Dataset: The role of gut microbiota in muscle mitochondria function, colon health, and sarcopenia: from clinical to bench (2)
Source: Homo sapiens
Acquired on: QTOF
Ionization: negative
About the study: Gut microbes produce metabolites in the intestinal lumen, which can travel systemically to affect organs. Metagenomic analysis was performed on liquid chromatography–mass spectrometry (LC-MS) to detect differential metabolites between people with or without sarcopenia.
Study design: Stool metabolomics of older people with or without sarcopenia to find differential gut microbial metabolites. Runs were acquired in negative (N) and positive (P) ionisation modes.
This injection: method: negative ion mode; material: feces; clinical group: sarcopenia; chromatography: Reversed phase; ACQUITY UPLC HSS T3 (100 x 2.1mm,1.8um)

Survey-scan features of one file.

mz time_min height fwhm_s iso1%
201.124 1.90 4.4e2 4 -
243.917 1.90 3.9e2 3 -
130.088 1.90 3.9e2 6 -
360.176 1.90 3.9e2 3 -
198.906 1.90 2.7e2 3 -
214.880 1.90 3.5e2 10 -
186.883 1.91 3.1e2 4 -
185.875 1.91 2.5e2 5 -
121.041 1.92 5.9e2 6 -
124.891 1.92 3.5e2 10 -
279.135 1.92 3.2e2 3 -
253.130 1.93 5.3e2 3 -
203.886 1.93 5.1e2 41 -
210.900 1.93 3.6e2 11 -
396.126 1.94 1.7e3 3 -
195.933 1.94 4.9e2 8 -
145.862 1.94 4.9e2 131 -
245.895 1.94 4.3e2 40 -
173.045 1.94 3.9e2 2 -
193.816 1.94 2.7e2 8 -
283.039 1.95 1.5e3 5 -
288.156 1.95 1.0e3 5 -
570.133 1.95 3.6e2 3 -
186.856 1.95 3.4e2 5 -
249.978 1.95 1.8e3 94 -
235.108 1.95 3.2e2 2 -
157.863 1.95 2.8e2 11 -
240.098 1.96 3.0e2 2 -
168.887 1.97 9.9e2 114 -
162.807 1.97 3.3e2 6 -
272.161 1.98 3.9e2 3 -
258.146 1.99 5.5e2 4 -
146.939 1.99 3.2e2 4 -
232.028 2.00 6.7e2 5 -
315.166 2.00 4.5e2 8 -
144.045 2.00 3.2e2 3 -
229.155 2.01 1.3e3 6 -
161.082 2.01 1.2e3 3 -
277.119 2.01 3.8e2 3 -
59.015 2.01 3.5e2 6 -
295.870 2.02 7.1e2 4 -
108.046 2.02 6.1e2 4 -
182.046 2.02 3.3e2 2 -
257.897 2.03 1.7e3 4 -
113.025 2.03 1.5e3 4 -
216.012 2.03 6.2e2 4 -
250.983 2.03 6.2e2 4 -
231.978 2.03 4.3e2 4 -
188.093 2.03 3.4e2 4 -
330.167 2.04 5.1e2 2 -
380.941 2.05 1.0e3 3 -
373.172 2.05 5.7e2 13 -
352.064 2.05 4.5e2 4 -
220.931 2.05 4.2e2 3 -
316.070 2.05 3.9e2 2 -
382.938 2.05 3.1e2 3 -
306.991 2.05 1.6e3 3 -
146.083 2.05 1.5e3 3 -
378.944 2.05 1.2e3 4 -
281.099 2.05 9.8e2 3 -
297.084 2.05 5.6e2 2 -
254.080 2.05 4.7e2 2 -
303.080 2.05 4.5e2 2 -
342.968 2.06 1.7e3 3 -
344.966 2.06 1.1e3 3 -
308.989 2.06 5.8e2 3 -
271.015 2.06 4.2e2 2 -
468.078 2.08 7.4e2 2 -
555.145 2.08 4.9e2 3 -
346.161 2.09 7.4e2 3 -
393.995 2.09 4.1e2 5 -
395.133 2.09 3.8e2 3 -
119.948 2.09 3.1e2 5 -
243.897 2.10 7.3e2 65 -
376.007 2.10 7.1e2 5 -
77.966 2.10 6.7e2 4 -
388.947 2.10 5.5e2 4 -
111.003 2.10 4.6e2 5 -
514.892 2.10 3.5e2 4 -
403.026 2.10 3.5e2 5 -
167.909 2.10 3.5e2 12 -
450.030 2.10 1.7e3 4 -
187.012 2.10 1.6e3 5 -
240.038 2.10 1.0e3 4 -
257.065 2.10 8.1e2 5 -
291.988 2.10 6.5e2 55 -
455.985 2.10 4.9e2 4 -
421.013 2.10 4.6e2 4 -
78.974 2.10 4.0e2 4 -
227.931 2.10 3.6e2 5 -
201.889 2.11 8.1e2 54 -
358.018 2.11 6.3e2 5 -
201.025 2.11 4.0e2 5 -
436.980 2.11 3.0e2 3 -
424.925 2.11 2.8e2 4 -
588.139 2.12 6.0e2 3 -
203.886 2.12 5.7e2 47 -
343.199 2.12 4.9e2 2 -
185.874 2.12 3.1e2 5 -
184.884 2.13 4.1e2 23 -
267.940 2.14 3.1e2 7 -
203.833 2.14 2.9e2 3 -
554.139 2.15 6.6e2 4 -
387.187 2.15 4.4e2 8 -
366.129 2.15 3.1e2 3 -
165.913 2.15 8.6e2 33 -
232.975 2.16 3.9e2 52 -
316.151 2.17 6.3e2 6 -
117.056 2.17 6.0e2 3 -
189.076 2.17 4.4e2 6 -
354.019 2.17 3.1e2 2 -
216.088 2.18 1.1e3 4 -
210.900 2.18 3.5e2 9 -
236.056 2.18 3.4e2 4 -
124.891 2.19 3.6e2 13 -
186.883 2.19 3.1e2 11 -
302.172 2.19 6.0e2 3 -
393.118 2.19 5.7e2 6 -
220.847 2.19 2.9e2 13 -
116.072 2.20 7.4e2 4 -
329.182 2.21 5.7e2 6 -
272.160 2.21 5.2e2 5 -
157.863 2.22 2.6e2 7 -
142.033 2.24 1.4e3 5 -
193.816 2.24 3.3e2 7 -
186.023 2.24 1.1e3 4 -
330.166 2.24 6.8e2 12 -
344.182 2.24 5.5e2 3 -
286.176 2.24 4.7e2 3 -
184.885 2.25 4.3e2 9 -
160.040 2.26 1.4e3 3 -
206.046 2.27 8.1e2 3 -
178.834 2.28 8.8e2 66 -
195.933 2.28 3.8e2 13 -
115.041 2.28 2.7e2 8 -
201.025 2.28 2.5e2 3 -
227.904 2.29 3.3e2 7 -
187.861 2.29 6.7e2 156 -
158.082 2.29 6.1e2 3 -
99.009 2.29 4.7e2 3 -
197.903 2.29 3.2e2 8 -
254.067 2.30 1.6e3 4 -
227.140 2.30 9.2e2 10 -
545.127 2.30 6.6e2 3 -
257.161 2.30 4.7e2 3 -
173.082 2.30 2.8e2 5 -
184.062 2.31 1.4e3 3 -
124.041 2.31 5.8e2 3 -
180.067 2.32 4.2e2 3 -
211.047 2.33 1.3e3 3 -
180.029 2.33 6.3e2 2 -
453.198 2.33 5.2e2 7 -
259.129 2.34 3.6e2 3 -
582.189 2.35 1.4e3 2 30
216.124 2.35 5.7e2 3 -
271.082 2.35 4.4e2 5 -
337.021 2.36 1.3e3 4 -
388.172 2.37 4.6e2 8 -
293.113 2.37 4.2e2 3 -
207.107 2.37 3.9e2 2 -
117.055 2.38 1.2e3 4 -
116.050 2.38 1.2e3 4 -
323.032 2.38 4.5e2 3 -
288.060 2.38 3.2e2 2 -
158.061 2.39 6.2e2 3 -
248.067 2.39 4.2e2 3 -
97.961 2.39 3.8e2 16 -
393.893 2.39 3.4e2 55 -
423.176 2.39 2.8e2 2 -
101.061 2.40 1.5e3 3 -
83.051 2.40 9.0e2 4 -
229.155 2.40 8.0e2 4 -
271.911 2.40 3.8e2 3 -
269.915 2.41 8.6e2 5 -
255.936 2.41 6.1e2 9 -
305.891 2.41 4.9e2 2 -
159.066 2.43 2.6e2 4 -
367.162 2.44 5.5e2 8 -
189.076 2.44 5.1e2 2 -
259.129 2.46 7.8e2 3 -
187.098 2.46 5.8e2 4 -
119.948 2.46 2.8e2 4 -
220.846 2.47 3.2e2 9 -
158.082 2.48 1.5e3 4 -
99.045 2.48 6.3e2 3 -
88.041 2.48 5.6e2 2 -
247.109 2.48 5.2e2 3 -
450.143 2.48 4.9e2 4 -
135.046 2.48 4.2e2 3 -
214.880 2.48 3.4e2 5 -
186.856 2.48 3.2e2 4 -
186.883 2.48 3.1e2 2 -
226.035 2.49 6.5e2 3 -
222.077 2.50 3.9e2 3 -
293.150 2.51 4.4e2 3 -
145.051 2.52 1.3e3 3 -
357.082 2.52 4.5e2 3 -
185.875 2.52 2.6e2 8 -
622.194 2.53 3.6e2 4 -
167.909 2.53 3.5e2 5 -
